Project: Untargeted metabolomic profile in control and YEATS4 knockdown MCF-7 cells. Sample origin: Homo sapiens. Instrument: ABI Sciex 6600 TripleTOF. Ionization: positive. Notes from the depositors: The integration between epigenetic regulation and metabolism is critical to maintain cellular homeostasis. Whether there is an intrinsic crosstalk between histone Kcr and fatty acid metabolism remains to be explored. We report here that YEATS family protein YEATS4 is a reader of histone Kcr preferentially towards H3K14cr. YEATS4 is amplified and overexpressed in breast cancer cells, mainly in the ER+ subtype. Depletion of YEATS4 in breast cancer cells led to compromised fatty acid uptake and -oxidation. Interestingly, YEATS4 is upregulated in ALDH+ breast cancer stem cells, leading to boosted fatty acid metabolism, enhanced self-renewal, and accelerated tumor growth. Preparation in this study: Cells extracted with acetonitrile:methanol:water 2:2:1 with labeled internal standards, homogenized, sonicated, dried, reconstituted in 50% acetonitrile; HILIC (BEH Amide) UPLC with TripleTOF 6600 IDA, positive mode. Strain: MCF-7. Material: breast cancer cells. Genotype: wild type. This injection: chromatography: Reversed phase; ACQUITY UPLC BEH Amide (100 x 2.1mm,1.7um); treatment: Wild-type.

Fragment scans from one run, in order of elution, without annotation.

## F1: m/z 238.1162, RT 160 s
103.055   6
120.084   100

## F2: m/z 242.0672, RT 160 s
118.069   10
119.075   6
120.083   18
154.048   100

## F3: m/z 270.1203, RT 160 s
136.065   100
137.066   28
138.068   12

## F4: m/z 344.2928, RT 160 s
85.030   100
136.067   46
137.069   6
138.071   5

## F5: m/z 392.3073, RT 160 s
44.050   70
50.957   17
60.086   17
85.029   52
98.989   17
114.069   100
120.080   17
125.000   17
136.062   52
137.043   17
149.027   70
150.034   17
190.088   35
279.104   96

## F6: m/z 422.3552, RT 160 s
40.984   3
60.083   3
71.084   3
80.950   3
86.099   28
98.987   3
114.069   3
125.003   28
136.049   5
179.118   5
184.083   13
196.006   3
216.949   3
422.356   100

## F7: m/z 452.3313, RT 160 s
60.084   3
86.098   6
104.108   23
114.075   3
125.005   4
166.070   4
177.006   3
181.030   6
184.079   16
240.108   10
267.744   3
280.303   4
422.371   7
452.327   100

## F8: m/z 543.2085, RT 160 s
136.065   94
137.066   8
184.087   8
185.080   5
240.110   5
276.095   5
294.106   5
350.142   8
360.124   5
390.136   11
408.149   100
452.333   50
484.264   5

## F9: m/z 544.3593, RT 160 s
86.101   10
104.111   10
136.067   53
137.072   20
146.986   46
184.079   100
310.773   10
339.301   10
361.293   10
368.728   10
408.152   84
409.144   41
485.286   91
544.362   73

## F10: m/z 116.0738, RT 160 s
43.032   27
44.050   100
45.058   27
46.058   14
58.067   68
59.079   14
70.073   27
72.086   14
73.903   14
74.933   76
81.927   14
86.060   14
103.859   14
116.077   14

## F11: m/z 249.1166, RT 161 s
44.051   60
80.949   20
86.073   40
113.054   80
114.072   100
136.066   100
159.895   17
162.006   17
162.904   17
165.933   17
170.972   17
181.126   20
185.817   20
249.117   20

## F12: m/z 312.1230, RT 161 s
119.038   5
136.067   100
141.040   5
149.038   7
159.045   7
232.103   5

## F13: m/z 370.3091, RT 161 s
60.081   9
85.030   100
370.309   16

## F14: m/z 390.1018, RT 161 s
85.030   10
136.066   100

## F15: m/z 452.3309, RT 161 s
60.080   3
86.099   13
104.108   35
125.003   3
136.064   6
166.067   3
181.028   7
184.078   9
240.106   8
298.308   3
452.327   100

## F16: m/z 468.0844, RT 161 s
86.098   7
136.064   100
409.960   7
452.333   32

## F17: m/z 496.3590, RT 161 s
184.081   100

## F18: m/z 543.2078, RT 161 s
136.066   100
184.080   9
276.105   5
350.140   5
390.137   9
407.151   7
408.147   76
508.384   12
543.206   7

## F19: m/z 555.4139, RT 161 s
86.100   4
125.002   4
136.066   7
184.081   100
408.147   12
543.310   4

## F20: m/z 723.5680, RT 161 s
150.855   10
184.078   29
187.863   10
290.091   10
299.939   20
319.727   10
347.023   10
402.006   10
423.085   10
430.159   10
540.526   20
663.483   20
664.493   29
723.566   100

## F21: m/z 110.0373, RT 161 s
42.035   100
43.924   43
45.035   43
45.900   43
50.079   43
51.017   43
54.037   43
54.928   43
55.032   50
56.051   50
61.020   43
66.035   100
81.048   100
83.062   50

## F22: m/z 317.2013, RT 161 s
55.028   9
67.032   9
82.041   14
92.027   15
94.044   19
110.039   65
119.039   78
120.027   5
137.049   100
147.087   7
196.176   17
237.138   5
254.169   13

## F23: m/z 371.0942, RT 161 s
85.030   7
112.055   9
129.058   5
136.064   100

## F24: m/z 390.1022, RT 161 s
97.029   5
136.066   100
390.103   5

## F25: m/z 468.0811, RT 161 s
73.054   5
97.099   5
122.022   5
133.087   5
136.069   100
137.067   5
153.109   5
178.083   5
179.024   10
219.022   10
246.015   5
269.769   5
272.071   5
278.985   5

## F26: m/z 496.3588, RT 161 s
184.080   100

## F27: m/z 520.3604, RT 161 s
184.081   100

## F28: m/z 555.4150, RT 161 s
184.080   100
502.334   6
520.372   6

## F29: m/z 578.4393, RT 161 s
86.100   4
104.108   78
112.896   4
133.922   4
143.161   8
164.003   4
184.078   100
258.121   4
284.801   4
342.725   4
349.184   4
373.933   8
560.435   12
578.447   87

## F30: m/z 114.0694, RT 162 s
43.031   10
44.051   100
